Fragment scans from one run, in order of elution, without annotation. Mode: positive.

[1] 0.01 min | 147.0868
46.9932 : 16 / 56.9105 : 12 / 72.9467 : 14 / 81.0875 : 12 / 92.0478 : 24 / 92.0928 : 12 / 104.0487 : 22 / 112.0291 : 12 / 119.0598 : 141 / 120.0817 : 15 / 131.0613 : 602 / 132.0686 : 999 / 132.1095 : 20 / 133.0721 : 92

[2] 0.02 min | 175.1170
98.9761 : 51 / 104.0467 : 50 / 117.0022 : 30 / 119.0582 : 85 / 124.9253 : 30 / 131.0581 : 264 / 132.0686 : 999 / 132.9566 : 52 / 133.0738 : 81 / 145.0776 : 134 / 146.0802 : 86 / 157.0724 : 33 / 159.0952 : 43 / 164.9370 : 33

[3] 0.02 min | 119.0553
92.0505 : 641 / 102.8561 : 999

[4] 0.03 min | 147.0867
52.0483 : 13 / 90.0734 : 13 / 92.0242 : 14 / 100.1195 : 13 / 104.0486 : 44 / 118.0513 : 14 / 118.9939 : 13 / 119.0608 : 117 / 120.0666 : 21 / 130.8326 : 14 / 131.0607 : 550 / 132.0686 : 999 / 133.0711 : 64 / 133.1011 : 14

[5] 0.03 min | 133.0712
45.9978 : 380 / 49.0342 : 271 / 80.1109 : 478 / 92.0506 : 999 / 92.0676 : 456 / 118.0499 : 988 / 126.0347 : 239 / 129.0960 : 565 / 131.0573 : 467

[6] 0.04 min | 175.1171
98.9752 : 53 / 104.0464 : 51 / 119.0595 : 73 / 131.0600 : 340 / 132.0679 : 999 / 132.1059 : 54 / 133.0733 : 57 / 134.0745 : 29 / 140.9602 : 33 / 145.0769 : 254 / 146.0820 : 46 / 156.9877 : 31 / 158.0820 : 30 / 159.1018 : 39

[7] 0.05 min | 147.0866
48.9116 : 13 / 62.8901 : 13 / 69.9978 : 14 / 92.0477 : 15 / 99.9722 : 14 / 101.9344 : 13 / 104.0481 : 26 / 119.0602 : 137 / 120.0640 : 15 / 130.9935 : 15 / 131.0613 : 493 / 132.0685 : 999 / 133.0709 : 86 / 145.0708 : 17

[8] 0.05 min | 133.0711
48.9701 : 119 / 64.8819 : 149 / 89.8923 : 77 / 92.0490 : 999 / 93.0610 : 159 / 105.0356 : 104 / 111.0419 : 89 / 112.9930 : 134 / 118.0529 : 204 / 131.0589 : 239

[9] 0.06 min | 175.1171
85.0677 : 27 / 87.1067 : 31 / 96.9923 : 27 / 98.9732 : 42 / 104.0476 : 45 / 116.9849 : 28 / 119.0591 : 59 / 131.0599 : 242 / 132.0683 : 999 / 133.0728 : 99 / 134.9530 : 37 / 145.0771 : 98 / 146.0819 : 38 / 147.0904 : 26

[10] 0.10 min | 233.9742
98.9787 : 154 / 100.9889 : 165 / 122.9901 : 140 / 131.9513 : 178 / 132.9576 : 999 / 133.9523 : 220 / 142.9544 : 203 / 161.0295 : 143 / 166.9734 : 135 / 173.9639 : 151 / 177.0078 : 140 / 191.9719 : 324 / 194.9808 : 135 / 198.9340 : 176

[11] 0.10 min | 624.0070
125.9894 : 15 / 290.9247 : 15 / 331.9557 : 18 / 353.9655 : 16 / 393.9695 : 56 / 413.9750 : 26 / 415.9772 : 23 / 455.9861 : 28 / 475.9910 : 34 / 477.9881 : 57 / 540.0043 : 172 / 541.0190 : 19 / 558.0201 : 44 / 622.0278 : 999

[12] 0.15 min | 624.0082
291.9506 : 13 / 331.9579 : 18 / 351.9626 : 16 / 352.9453 : 14 / 393.9750 : 35 / 413.9744 : 18 / 415.9810 : 16 / 455.9908 : 29 / 475.9972 : 36 / 477.9960 : 52 / 540.0042 : 127 / 541.0067 : 29 / 558.0139 : 40 / 622.0288 : 999

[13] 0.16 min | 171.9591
55.0696 : 81 / 66.0387 : 100 / 104.0494 : 92 / 110.9517 : 120 / 118.0584 : 103 / 119.0588 : 90 / 131.0629 : 96 / 132.0676 : 999 / 132.9532 : 120 / 132.9725 : 78 / 142.1018 : 81 / 143.0563 : 87 / 144.0618 : 78 / 145.0751 : 83

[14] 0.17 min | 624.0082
331.9547 : 27 / 353.9683 : 16 / 393.9749 : 29 / 395.9677 : 19 / 413.9756 : 23 / 415.9728 : 25 / 455.9899 : 32 / 475.9875 : 54 / 477.9908 : 70 / 478.9804 : 16 / 540.0069 : 164 / 541.0039 : 27 / 558.0192 : 47 / 622.0276 : 999

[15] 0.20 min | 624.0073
289.9427 : 12 / 290.9302 : 14 / 331.9533 : 14 / 393.9680 : 18 / 413.9767 : 13 / 415.9695 : 18 / 455.9886 : 21 / 475.9950 : 42 / 477.9963 : 46 / 497.9828 : 12 / 540.0074 : 132 / 541.0027 : 20 / 558.0223 : 41 / 622.0289 : 999

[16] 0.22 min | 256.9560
98.9748 : 999 / 114.9435 : 173 / 116.9827 : 154 / 119.0741 : 85 / 131.9483 : 85 / 132.9584 : 340 / 142.9541 : 146 / 155.9759 : 154 / 158.0082 : 93 / 158.9993 : 209 / 177.0064 : 103 / 188.8596 : 88 / 191.9798 : 84 / 213.8343 : 82

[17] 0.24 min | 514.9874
104.9922 : 553 / 164.9218 : 125 / 186.1692 : 36 / 186.9962 : 999 / 188.0030 : 79 / 188.9988 : 36 / 269.0005 : 565 / 269.9978 : 43 / 270.0213 : 52 / 306.8544 : 81 / 428.7863 : 40 / 442.7636 : 64 / 448.7826 : 103 / 450.7604 : 33

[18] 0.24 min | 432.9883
64.0961 : 51 / 104.9920 : 835 / 105.9970 : 57 / 164.9220 : 245 / 186.9961 : 999 / 187.9984 : 83 / 268.9971 : 336 / 270.0127 : 90 / 270.9885 : 50 / 306.8546 : 363 / 307.8475 : 77 / 308.8639 : 76 / 366.8603 : 72 / 426.7968 : 65

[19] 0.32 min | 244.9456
104.9972 : 70 / 117.8860 : 87 / 119.0201 : 89 / 125.0300 : 103 / 143.0164 : 103 / 145.0019 : 65 / 146.9143 : 93 / 161.0308 : 91 / 163.0198 : 80 / 164.9207 : 999 / 166.9200 : 93 / 243.1551 : 63

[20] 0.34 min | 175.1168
91.1087 : 47 / 98.9732 : 145 / 104.0514 : 53 / 116.9849 : 77 / 119.0575 : 79 / 131.0603 : 456 / 132.0074 : 46 / 132.0683 : 999 / 133.0720 : 199 / 145.0773 : 174 / 146.0827 : 121 / 147.0886 : 47 / 158.0888 : 50 / 159.0859 : 50

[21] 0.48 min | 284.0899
55.8933 : 49 / 80.9549 : 46 / 83.9780 : 48 / 105.9200 : 49 / 116.9333 : 48 / 119.8870 : 47 / 135.0305 : 145 / 152.0555 : 999 / 153.0552 : 112 / 164.9201 : 92 / 204.9887 : 46 / 208.9596 : 56 / 218.9505 : 44 / 242.9994 : 49

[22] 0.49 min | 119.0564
56.8925 : 7 / 64.9475 : 6 / 68.9188 : 8 / 79.0039 : 6 / 84.9577 : 7 / 90.0394 : 6 / 92.0480 : 133 / 93.0512 : 18 / 99.9504 : 6 / 102.0334 : 10 / 105.1335 : 8 / 105.9916 : 7 / 119.0603 : 999

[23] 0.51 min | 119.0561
56.9269 : 257 / 69.9695 : 254 / 73.0282 : 146 / 82.0987 : 185 / 86.0408 : 173 / 92.0495 : 999 / 93.0508 : 388 / 94.0535 : 146 / 97.8638 : 204 / 101.9624 : 207 / 102.0336 : 158

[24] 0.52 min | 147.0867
57.9443 : 20 / 77.9626 : 18 / 86.9470 : 22 / 91.0430 : 20 / 92.0476 : 19 / 98.9745 : 18 / 104.0493 : 102 / 105.0530 : 21 / 118.9460 : 19 / 119.0604 : 154 / 120.0640 : 56 / 131.0611 : 757 / 132.0694 : 999 / 133.0716 : 143

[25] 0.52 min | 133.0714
90.0318 : 238 / 92.0030 : 181 / 92.0499 : 999 / 93.0539 : 576 / 104.0473 : 219 / 107.0527 : 200 / 109.0807 : 257 / 116.9289 : 152 / 116.9504 : 162 / 119.0588 : 148 / 131.0622 : 557

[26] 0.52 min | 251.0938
98.9758 : 126 / 103.0356 : 89 / 119.0594 : 999 / 129.9740 : 88 / 145.0941 : 88 / 163.0319 : 98 / 173.1087 : 195 / 177.9085 : 121 / 185.9358 : 88 / 192.0623 : 125 / 195.9594 : 91 / 207.0809 : 89 / 217.1123 : 89 / 249.1163 : 172

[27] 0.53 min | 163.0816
57.9897 : 24 / 92.0473 : 30 / 104.0496 : 24 / 105.0528 : 31 / 118.0648 : 29 / 119.0581 : 77 / 128.0499 : 27 / 131.0608 : 188 / 132.0065 : 25 / 132.0682 : 602 / 133.0724 : 39 / 145.0768 : 999 / 146.0778 : 114 / 161.1090 : 71

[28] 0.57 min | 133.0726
91.0422 : 40 / 92.0485 : 999 / 93.0529 : 129 / 106.0632 : 28 / 118.0525 : 375 / 131.0606 : 131

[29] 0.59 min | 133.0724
92.0493 : 999 / 93.0519 : 174 / 104.0492 : 82 / 106.0644 : 98 / 117.0515 : 37 / 118.0532 : 345 / 119.0578 : 40 / 131.0618 : 214

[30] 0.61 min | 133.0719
91.0406 : 47 / 92.0490 : 999 / 93.0508 : 217 / 94.0567 : 68 / 106.0623 : 58 / 118.0532 : 278 / 119.0548 : 75 / 124.0733 : 42 / 131.0594 : 258

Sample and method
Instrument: impact
Material: sea spray aerosol
Extract: aerosol headspace collection
Method: injection 10 uL
Title: CAICE CARB C18 Aerosol Headspace Samples Maxis Impact LCMS Runs
MassIVE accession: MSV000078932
